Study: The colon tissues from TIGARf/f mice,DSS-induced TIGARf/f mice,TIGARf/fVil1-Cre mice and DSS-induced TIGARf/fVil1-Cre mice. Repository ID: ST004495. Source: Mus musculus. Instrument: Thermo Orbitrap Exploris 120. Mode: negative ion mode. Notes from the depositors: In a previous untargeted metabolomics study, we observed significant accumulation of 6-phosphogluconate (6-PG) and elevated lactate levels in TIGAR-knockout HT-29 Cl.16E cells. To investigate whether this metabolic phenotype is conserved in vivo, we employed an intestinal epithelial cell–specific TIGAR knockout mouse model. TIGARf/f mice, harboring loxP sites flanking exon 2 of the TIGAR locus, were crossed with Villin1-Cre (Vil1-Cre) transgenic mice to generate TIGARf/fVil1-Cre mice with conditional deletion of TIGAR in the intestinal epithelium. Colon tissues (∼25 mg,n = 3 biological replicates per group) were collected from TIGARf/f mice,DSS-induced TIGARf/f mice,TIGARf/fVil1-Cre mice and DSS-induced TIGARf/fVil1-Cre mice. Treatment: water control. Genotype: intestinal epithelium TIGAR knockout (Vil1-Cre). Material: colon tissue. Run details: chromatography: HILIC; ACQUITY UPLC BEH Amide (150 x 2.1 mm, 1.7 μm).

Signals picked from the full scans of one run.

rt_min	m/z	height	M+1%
1.30	225.995	1.3e5	-
1.30	289.159	7.7e5	-
1.30	253.051	7.5e5	17
1.30	262.148	6.7e5	-
1.30	253.217	6.0e5	14
1.30	167.020	3.7e5	-
1.30	248.068	3.2e5	-
1.30	335.146	2.6e5	-
1.30	275.067	2.2e5	-
1.30	149.010	1.8e5	-
1.30	256.117	1.5e5	-
1.30	335.221	1.3e5	-
1.31	244.897	5.1e5	-
1.31	321.244	4.4e5	23
1.31	124.991	2.2e5	-
1.31	261.088	2.1e5	-
1.31	417.148	1.8e5	-
1.31	190.859	1.4e5	-
1.31	472.347	9.4e5	29
1.31	381.262	3.5e5	18
1.31	345.243	1.8e5	-
1.31	167.046	1.5e5	-
1.32	159.056	6.0e5	-
1.32	189.067	4.8e5	-
1.32	369.226	2.8e5	-
1.32	151.051	2.7e5	-
1.32	224.166	1.9e5	-
1.32	224.515	1.7e5	-
1.32	446.331	7.0e5	30
1.32	287.223	5.5e5	-
1.32	96.167	4.6e5	-
1.32	458.331	3.1e5	-
1.32	735.496	2.8e5	41
1.32	436.252	1.9e5	-
1.32	352.216	1.7e5	-
1.32	343.033	1.6e5	-
1.32	307.228	1.4e5	-
1.33	444.315	1.0e6	24
1.33	196.025	9.7e5	-
1.33	733.481	3.7e5	47
1.33	401.231	3.6e5	27
1.33	180.030	3.1e5	-
1.33	343.227	2.9e5	-
1.33	466.299	2.6e5	-
1.33	737.512	1.9e5	-
1.33	471.332	1.4e5	-
1.33	270.216	5.3e5	-
1.33	183.139	3.5e5	-
1.33	241.181	3.4e5	15
1.33	950.472	2.8e5	-
1.33	1029.508	2.0e5	-
1.33	495.278	1.9e5	-
1.33	377.230	1.9e5	-
1.33	278.107	1.5e5	-
1.33	273.186	1.4e5	-
1.34	709.481	7.0e5	35
1.34	418.299	7.0e5	26
1.34	199.007	4.4e5	-
1.34	951.534	3.6e5	-
1.34	432.251	1.3e5	-
1.34	285.243	6.8e5	-
1.34	416.284	4.1e5	-
1.34	241.145	4.0e5	-
1.34	711.496	3.2e5	-
1.34	242.101	3.0e5	-
1.34	321.130	2.9e5	-
1.34	438.268	2.5e5	-
1.34	403.132	2.1e5	-
1.34	255.100	2.1e5	-
1.34	315.113	1.6e5	-
1.34	229.062	1.4e5	-
1.35	179.035	4.7e5	-
1.35	414.268	2.9e5	-
1.35	251.129	2.0e5	-
1.35	333.085	1.9e5	-
1.35	952.490	1.7e5	-
1.35	492.240	1.7e5	-
1.35	161.914	1.6e5	-
1.35	951.481	1.6e5	-
1.35	171.077	1.4e5	-
1.35	412.253	8.6e5	25
1.35	432.221	8.5e5	35
1.35	209.990	8.4e5	-
1.35	96.279	8.2e5	-
1.35	96.392	4.8e5	-
1.35	442.292	2.6e5	-
1.35	96.503	2.3e5	-
1.35	167.144	1.7e5	-
1.35	96.616	1.6e5	-
1.35	224.056	1.5e5	-
1.35	965.426	1.4e5	-
1.36	925.519	5.0e5	48
1.36	923.506	5.0e5	62
1.36	93.501	4.8e5	-
1.36	235.170	4.7e5	-
1.36	470.325	4.0e5	-
1.36	93.725	3.5e5	-
1.36	685.482	3.4e5	64
1.36	276.051	3.3e5	-
1.36	93.613	2.5e5	-
1.36	379.246	2.5e5	-
1.36	252.124	2.4e5	-
1.36	927.534	2.3e5	-
1.36	963.477	2.2e5	41
1.36	93.836	1.9e5	-
1.36	904.493	1.5e5	-
1.36	93.949	1.4e5	-
1.36	194.082	1.3e5	-
1.36	90.834	8.5e5	-
1.36	901.520	8.3e5	48
1.36	134.895	7.7e5	-
1.36	839.486	7.7e5	44
1.36	176.035	7.6e5	-
1.36	789.507	5.9e5	-
1.36	91.058	5.6e5	-
1.36	765.507	4.7e5	-
1.36	267.124	4.5e5	-
1.36	90.946	4.3e5	-
1.36	353.230	3.6e5	-
1.36	234.041	3.4e5	-
1.36	166.015	3.2e5	-
1.36	91.170	3.2e5	-
1.36	169.123	3.0e5	-
1.36	160.991	2.6e5	-
1.36	496.247	2.2e5	-
1.36	337.311	1.8e5	-
1.36	384.221	1.7e5	-
1.36	897.489	1.6e5	-
1.36	91.282	1.5e5	-
1.36	197.093	1.5e5	-
1.36	351.232	1.5e5	-
1.36	476.279	1.4e5	-
1.36	899.505	9.2e5	53
1.36	235.137	8.5e5	-
1.36	557.457	7.5e5	38
1.36	360.221	7.0e5	-
1.36	559.473	6.1e5	39
1.36	119.976	4.5e5	-
1.36	203.087	4.4e5	-
1.36	160.041	4.0e5	-
1.36	549.379	3.9e5	24
1.36	875.505	3.9e5	52
1.36	227.165	3.5e5	-
1.36	88.168	3.3e5	-
1.36	281.212	3.2e5	-
1.36	461.377	2.6e5	-
1.36	805.502	2.4e5	38
1.36	165.031	2.3e5	-
1.36	260.057	2.2e5	-
1.36	88.392	1.8e5	-
1.36	88.279	1.6e5	-
1.36	561.488	1.5e5	-
1.36	765.469	1.5e5	-
1.36	789.469	1.4e5	-
1.37	188.039	1.1e6	-
1.37	255.124	1.1e6	14
1.37	538.411	4.4e5	28
1.37	250.075	4.3e5	-
1.37	490.357	3.3e5	-
1.37	505.208	3.2e5	42
1.37	248.166	2.5e5	-
1.37	274.112	2.4e5	-
1.37	447.361	2.4e5	-
1.37	902.476	2.0e5	43
1.37	181.160	1.6e5	-
1.37	427.285	1.5e5	-
1.37	767.522	1.3e5	-
1.37	579.439	1.3e5	-
1.37	767.485	1.1e6	46
1.37	333.207	8.3e5	-
1.37	225.111	7.5e5	-
1.37	213.150	6.8e5	12
1.37	488.341	6.8e5	-
1.37	474.326	4.5e5	-
1.37	334.206	3.8e5	-
1.37	877.519	2.7e5	45
1.37	133.051	2.0e5	-
1.37	85.501	1.9e5	-
1.37	283.228	1.8e5	-
1.38	206.086	1.1e6	-
1.38	462.326	8.7e5	25
1.38	460.310	7.6e5	25
1.38	627.499	7.1e5	-
1.38	273.134	6.4e5	-
1.38	743.486	6.0e5	38
1.38	745.500	5.3e5	-
1.38	381.337	4.8e5	-
1.38	253.108	4.1e5	-
1.38	351.215	3.7e5	-
1.38	249.032	3.3e5	-
1.38	361.199	3.0e5	-
1.38	245.057	2.8e5	-
1.38	851.506	2.8e5	52
1.38	257.212	2.4e5	-
1.38	199.134	1.9e5	-
1.38	315.197	1.8e5	-
1.38	239.165	1.8e5	-
1.38	853.519	1.6e5	-
1.38	486.320	1.4e5	-
1.38	251.165	1.4e5	-
1.38	301.145	1.3e5	-
1.38	567.367	8.5e5	-
1.38	225.008	6.6e5	-
1.38	203.082	5.7e5	-
1.38	518.323	5.1e5	26
1.38	313.181	4.4e5	-
1.38	597.351	4.0e5	-
1.38	434.297	3.2e5	-
1.38	716.445	2.5e5	-
1.38	255.197	2.5e5	-
1.38	267.197	2.4e5	-
1.38	353.306	2.0e5	-
1.38	741.507	1.8e5	-
1.38	335.223	1.7e5	-
1.38	227.997	1.4e5	-
1.38	355.321	1.4e5	-
1.39	311.151	4.5e5	-
1.39	750.507	3.8e5	-
1.39	327.291	3.6e5	-
1.39	406.263	3.6e5	-
1.39	776.523	3.4e5	59
1.39	764.521	3.0e5	-
1.39	311.223	2.7e5	-
1.39	233.155	2.7e5	-
1.39	225.150	2.5e5	-
1.39	332.174	2.1e5	-
1.39	391.174	2.0e5	-
1.39	185.118	1.8e5	-
1.39	800.522	1.8e5	-
1.39	317.212	1.7e5	-
1.39	256.076	1.6e5	-
1.39	896.529	1.5e5	-
1.39	79.957	1.4e5	-
1.39	155.977	1.3e5	-
1.39	80.965	9.8e5	-
1.39	313.238	7.4e5	22
1.39	277.144	6.9e5	-
1.39	149.061	6.6e5	-
1.39	319.228	6.5e5	-
1.39	321.244	5.3e5	-
1.39	190.051	5.2e5	-
1.39	347.259	4.9e5	-
1.39	804.360	4.6e5	54
1.39	790.508	3.7e5	-
1.39	483.311	2.8e5	-
1.39	263.165	2.8e5	-
1.39	99.009	2.8e5	-
1.39	243.197	2.6e5	-
1.39	766.509	2.4e5	-
1.39	373.259	2.3e5	-
1.39	780.518	2.2e5	-
1.39	321.220	2.2e5	-
1.39	325.275	2.1e5	-
1.39	341.269	2.0e5	-
1.39	804.518	2.0e5	-
1.39	547.327	1.7e5	-
1.39	307.155	1.7e5	-
1.39	381.262	1.7e5	-
1.39	345.243	1.7e5	-
1.39	285.134	1.6e5	-
1.39	327.254	1.5e5	-
1.39	291.160	1.3e5	-
1.40	736.519	9.9e5	46
1.40	257.139	5.6e5	14
1.40	391.153	5.5e5	-
1.40	587.360	5.4e5	-
1.40	71.014	4.7e5	-
1.40	427.197	4.6e5	-
1.40	356.171	4.4e5	-
1.40	883.535	4.1e5	-
1.40	351.133	3.8e5	22
1.40	855.505	2.8e5	-
1.40	411.202	2.3e5	-
1.40	691.343	2.1e5	-
1.40	323.260	1.9e5	-
1.40	455.316	1.5e5	-
1.40	323.223	1.5e5	-
1.40	410.115	1.4e5	-
1.40	254.148	1.3e5	-
1.40	807.517	1.0e6	56
1.40	783.518	8.0e5	37
1.40	609.341	6.4e5	48
1.40	539.185	5.1e5	28
1.40	451.165	3.3e5	-
1.40	785.531	2.5e5	-
1.40	358.163	2.3e5	-
1.40	473.157	2.2e5	-
1.40	977.213	2.1e5	61
1.40	419.256	2.0e5	-
1.40	72.993	1.9e5	-
1.40	174.023	1.8e5	-
1.40	811.549	1.7e5	-
1.40	394.127	1.7e5	-
1.40	329.153	1.6e5	-
1.40	409.116	1.4e5	-
1.41	274.083	5.2e5	-
1.41	116.035	2.9e5	-
1.41	621.188	2.2e5	-
1.41	759.518	2.0e5	-
1.41	460.156	2.0e5	-
1.41	427.321	1.9e5	-
1.41	533.168	1.6e5	-
1.41	109.041	1.5e5	-
1.41	129.019	1.5e5	-
1.41	612.318	7.4e5	47
1.41	256.029	5.3e5	-
1.41	469.029	3.2e5	-
1.41	117.019	2.2e5	-
1.42	223.020	7.5e5	-
1.42	95.025	7.4e5	-
1.42	387.026	7.2e5	12
1.42	381.009	3.1e5	-
1.42	463.012	2.3e5	-
1.42	551.032	1.8e5	-
1.42	403.000	1.4e5	-
1.42	390.000	1.4e5	-
1.42	297.134	3.8e5	-
1.42	259.109	2.9e5	-
1.42	225.994	2.0e5	-
1.42	307.998	1.8e5	-
1.42	189.067	1.6e5	-
1.43	143.991	1.0e6	-
1.43	116.972	3.0e5	-
1.43	119.947	4.5e5	-
1.43	124.002	2.1e5	-
1.43	254.961	2.1e5	-
1.43	358.946	1.7e5	-
1.43	291.138	1.5e5	-
1.43	488.236	1.5e5	-
1.43	119.994	1.4e5	-
1.43	336.910	1.4e5	-
1.43	338.122	1.3e5	-
1.44	172.958	3.7e5	-
1.44	154.947	2.9e5	-
1.44	232.925	2.5e5	-
1.44	276.943	2.3e5	-
1.44	314.928	1.7e5	-
1.44	121.944	1.6e5	-
1.44	180.016	1.0e6	6
1.44	112.986	5.6e5	-
1.44	232.025	4.6e5	12
1.44	93.021	2.5e5	-
1.44	118.981	2.2e5	-
1.45	229.062	3.0e5	-
1.45	185.036	1.9e5	-
1.45	326.051	1.0e6	13
1.45	299.032	3.4e5	-
1.45	399.062	1.6e5	-
1.45	587.138	1.3e5	-
1.45	598.419	6.7e5	36
1.45	405.079	5.3e5	22
1.45	505.135	2.7e5	28
1.45	487.082	1.9e5	-
1.45	451.120	1.8e5	-
1.45	242.070	1.7e5	-
1.45	427.061	1.5e5	-
1.45	411.317	1.5e5	-
1.45	306.061	1.3e5	-
1.46	595.444	2.6e5	40
1.46	375.290	2.2e5	-
1.46	99.009	1.3e5	-
1.47	187.969	2.4e5	-
1.48	239.031	5.0e5	12
1.48	115.040	4.5e5	-
1.48	80.965	3.6e5	-
1.48	225.111	1.6e5	-
1.48	87.009	9.5e5	-
1.48	73.030	4.8e5	-
1.48	97.030	4.0e5	-
1.48	785.172	2.5e5	-
1.50	175.051	5.2e5	-
1.51	197.906	3.1e5	-
1.51	656.831	2.1e5	-
1.51	137.024	2.0e5	-
1.51	247.892	8.6e5	-
1.51	486.876	4.8e5	-
1.51	316.921	4.4e5	-
1.51	587.828	4.2e5	-
1.51	152.911	3.4e5	-
1.51	672.805	3.0e5	-
1.51	688.779	2.2e5	-
1.51	240.902	1.8e5	-
1.51	224.871	1.7e5	-
1.51	858.733	1.5e5	-
1.51	332.895	1.5e5	-
1.51	842.761	1.4e5	-
1.51	433.846	1.4e5	-
1.52	401.898	8.1e5	-
1.52	502.850	4.8e5	-
1.52	417.872	4.7e5	-
1.52	571.854	3.7e5	-
1.52	249.892	2.7e5	-
1.52	773.757	1.6e5	-
1.52	161.914	2.9e5	-
1.52	518.824	2.2e5	-
1.52	603.802	2.0e5	-
1.52	757.783	2.0e5	-
1.52	222.874	1.9e5	-
1.53	193.037	8.0e5	8
1.53	151.026	3.2e5	-
